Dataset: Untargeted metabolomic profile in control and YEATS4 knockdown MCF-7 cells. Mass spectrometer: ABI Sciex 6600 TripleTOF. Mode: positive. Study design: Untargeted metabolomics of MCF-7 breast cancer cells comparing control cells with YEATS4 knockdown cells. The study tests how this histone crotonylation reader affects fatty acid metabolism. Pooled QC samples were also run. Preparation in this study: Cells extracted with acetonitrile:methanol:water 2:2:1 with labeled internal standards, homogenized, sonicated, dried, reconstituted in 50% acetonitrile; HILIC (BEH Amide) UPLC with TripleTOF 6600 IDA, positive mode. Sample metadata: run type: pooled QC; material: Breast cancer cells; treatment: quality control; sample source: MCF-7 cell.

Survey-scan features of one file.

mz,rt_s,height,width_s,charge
606.246,364,3.0e3,6,-
854.341,364,2.8e3,4,-
426.165,364,2.6e3,5,-
613.204,364,2.5e3,4,-
190.079,364,2.1e3,2,-
682.417,364,1.6e3,3,-
421.148,364,1.6e3,6,-
262.113,365,1.5e4,5,2
261.615,365,3.3e3,6,-
601.200,365,3.0e3,5,-
329.018,365,2.0e3,8,-
217.115,365,2.0e3,18,-
441.193,365,2.0e3,5,-
722.250,365,1.6e3,5,-
193.070,365,1.6e3,6,-
624.321,365,1.6e3,2,-
322.121,366,9.8e3,5,1
336.099,366,9.5e3,6,-
991.418,366,9.4e3,3,-
641.196,366,8.9e3,3,1
969.420,366,7.2e3,3,-
618.237,366,6.5e3,2,-
985.402,366,6.2e3,3,-
383.089,366,3.9e3,4,-
306.101,366,3.1e3,4,-
610.208,366,2.9e3,7,1
657.170,366,2.8e3,5,-
867.315,366,2.4e3,5,-
640.202,366,2.4e3,5,-
563.216,366,2.3e3,6,-
305.101,366,2.0e3,3,-
295.109,366,2.0e3,6,-
669.769,366,2.0e3,4,-
384.080,366,1.2e4,4,-
471.172,366,9.3e3,3,-
283.122,366,9.1e3,6,-
545.200,366,9.0e3,4,1
114.058,366,7.9e3,4,-
750.276,366,6.2e3,2,1
404.146,366,5.7e3,7,1
464.137,366,4.9e3,4,-
371.329,366,3.9e3,9,-
400.054,366,3.9e3,4,-
237.000,366,3.7e3,5,-
544.206,366,2.4e3,5,-
367.212,366,2.0e3,6,-
557.200,366,2.0e3,4,-
352.129,366,2.0e3,8,-
807.291,366,1.6e3,3,-
274.104,366,1.6e3,6,-
226.091,367,1.3e4,6,-
115.090,367,1.1e4,4,-
493.162,367,1.0e4,3,-
116.074,367,8.6e3,4,-
455.205,367,8.1e3,3,-
141.070,367,3.6e3,3,-
344.085,367,3.5e3,6,-
403.149,367,2.8e3,3,-
536.186,367,2.7e3,9,-
153.069,367,2.6e3,3,-
420.213,367,2.3e3,3,-
272.026,367,2.0e3,7,-
327.021,367,1.6e3,8,-
836.322,367,1.6e3,4,-
902.371,367,1.6e3,3,-
685.296,367,1.6e3,4,-
367.078,367,6.9e3,10,-
151.052,367,4.0e3,4,-
386.139,367,3.6e3,4,-
140.006,367,2.9e3,23,-
181.065,367,2.7e3,3,-
367.217,367,2.5e3,5,-
330.142,367,1.9e3,6,-
236.048,367,1.6e3,3,-
214.066,368,1.4e4,4,-
448.158,368,1.2e4,4,1
841.444,368,1.0e4,5,1
380.126,368,7.8e3,3,-
178.064,368,7.1e3,5,-
220.076,368,5.4e3,3,-
189.093,368,5.3e3,7,-
385.142,368,4.4e3,7,-
658.404,368,4.1e3,5,1
185.030,368,3.5e3,4,-
138.057,368,1.7e3,4,-
517.148,369,9.4e3,2,-
149.027,369,9.3e3,6,-
123.059,369,7.4e3,6,-
148.085,369,6.5e3,6,-
483.129,369,5.4e3,3,-
152.036,369,4.4e3,4,-
101.073,369,4.1e3,10,-
132.080,369,3.3e3,5,-
1107.663,369,3.3e3,3,1
100.938,369,3.0e3,24,-
129.069,369,2.5e3,34,-
171.101,369,2.4e3,11,-
724.279,369,2.0e3,4,-
304.173,369,1.4e4,3,1
467.156,369,7.6e3,3,1
211.151,369,6.7e3,4,-
495.166,369,6.0e3,3,1
429.262,369,4.8e3,4,1
481.170,369,2.4e3,3,-
614.366,369,2.2e3,7,-
342.031,369,2.1e3,3,-
879.496,369,1.8e3,5,2
166.058,369,1.6e3,24,-
320.049,370,7.1e3,3,1
398.218,370,2.7e3,5,-
391.174,370,2.7e3,3,-
826.537,370,2.6e3,8,1
709.142,370,2.4e3,3,-
666.124,370,2.3e3,3,-
462.199,370,2.3e3,3,1
200.063,370,2.2e3,3,-
276.010,370,2.1e3,3,-
273.094,370,1.7e3,4,-
646.201,371,1.5e4,3,-
883.247,371,1.3e4,3,1
684.148,371,1.3e4,3,1
668.181,371,1.2e4,3,-
475.101,371,9.9e3,4,-
173.026,371,9.8e3,3,-
861.267,371,9.3e3,3,-
690.167,371,8.8e3,3,-
176.997,371,7.5e3,3,-
429.074,371,6.8e3,3,-
644.141,371,6.5e3,3,-
439.122,371,5.7e3,3,-
469.085,371,5.5e3,3,-
88.041,371,5.4e3,3,-
62.061,371,5.0e3,3,-
1114.284,371,3.5e3,3,-
314.042,371,3.0e3,3,-
728.118,371,3.0e3,3,1
389.064,371,1.6e3,3,-
905.228,371,8.8e3,3,1
943.184,371,8.7e3,3,-
706.132,371,8.4e3,3,-
712.148,371,4.9e3,3,-
687.159,371,3.6e3,3,-
1136.267,371,3.5e3,3,-
413.770,371,3.3e3,5,2
698.152,371,2.9e3,3,-
922.202,371,2.7e3,3,-
476.252,371,2.6e3,2,-
959.154,371,2.0e3,3,-
965.164,372,9.5e3,4,1
927.209,372,6.2e3,4,-
251.133,372,5.0e3,16,1
401.080,372,5.0e3,3,-
949.191,372,4.8e3,4,-
384.203,372,3.3e3,6,-
734.132,372,3.0e3,4,1
497.084,372,2.6e3,3,-
701.880,372,2.6e3,2,2
971.184,372,2.4e3,5,-
981.138,372,2.4e3,3,1
1180.232,372,2.2e3,3,-
449.223,372,1.7e3,3,-
83.062,373,1.2e4,10,-
93.047,373,8.2e3,6,1
361.222,373,6.1e3,3,-
95.063,373,5.2e3,9,-
203.056,373,3.2e3,7,-
81.046,373,2.2e3,18,-
480.131,373,6.7e3,3,1
147.618,373,3.6e3,3,-
129.662,373,2.8e3,4,-
112.090,373,1.7e3,16,-
359.062,373,1.6e3,6,-
293.095,374,4.9e3,3,-
285.079,374,4.2e3,3,-
808.178,374,3.5e3,3,1
256.101,374,3.2e3,3,-
436.166,374,1.9e3,4,-
387.107,374,1.7e3,3,-
186.014,375,1.0e4,5,1
214.066,375,8.2e3,4,-
263.097,375,5.6e3,3,-
161.097,375,4.2e3,3,-
355.055,375,3.0e3,4,-
192.030,375,2.8e3,4,-
158.086,375,1.9e3,5,-
181.063,375,1.6e3,3,-
246.190,375,1.3e4,4,1
381.094,375,1.1e4,3,-
418.258,375,7.6e3,3,1
317.193,375,7.1e3,3,-
429.176,375,6.1e3,3,1
362.099,375,3.9e3,7,-
445.150,375,2.9e3,3,-
82.054,375,2.3e3,11,-
407.192,375,2.2e3,3,-
645.826,376,7.5e3,3,2
656.819,376,3.1e3,3,-
603.272,376,2.5e3,3,-
382.139,376,2.1e3,5,-
201.022,376,1.9e3,3,-
